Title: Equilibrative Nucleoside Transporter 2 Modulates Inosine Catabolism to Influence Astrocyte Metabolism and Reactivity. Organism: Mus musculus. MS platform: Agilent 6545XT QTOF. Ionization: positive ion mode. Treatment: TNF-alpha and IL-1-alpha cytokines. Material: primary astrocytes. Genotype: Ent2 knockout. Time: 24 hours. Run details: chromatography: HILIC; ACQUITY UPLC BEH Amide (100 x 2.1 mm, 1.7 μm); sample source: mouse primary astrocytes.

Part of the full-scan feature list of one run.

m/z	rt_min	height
89.108	3.18	1.1e4
211.069	3.18	2.7e3
159.168	3.18	2.0e3
97.076	3.18	1.7e3
227.223	3.18	2.0e4
130.050	3.18	1.1e4
84.045	3.18	4.5e3
128.953	3.18	2.5e3
194.102	3.18	2.1e3
141.138	3.19	6.6e3
83.060	3.19	2.2e3
158.165	3.20	2.2e4
290.128	3.20	9.6e3
99.081	3.20	1.7e3
176.092	3.21	6.0e3
236.149	3.22	7.4e3
138.091	3.22	3.5e3
81.045	3.22	2.7e3
144.927	3.22	2.2e3
84.081	3.23	5.5e4
215.223	3.23	5.1e4
146.165	3.23	3.5e4
129.139	3.23	3.3e4
112.112	3.23	1.2e4
127.123	3.23	7.1e3
257.197	3.24	6.0e3
160.901	3.24	4.2e3
314.786	3.26	4.1e3
370.753	3.26	2.7e3
452.699	3.26	2.0e3
295.153	3.27	1.8e3
176.876	3.27	1.3e5
412.764	3.27	2.0e3
510.740	3.27	1.9e3
526.771	3.27	1.8e3
330.818	3.27	1.7e3
94.930	3.28	1.8e4
96.928	3.28	2.6e3
372.829	3.29	5.6e3
470.805	3.29	3.5e3
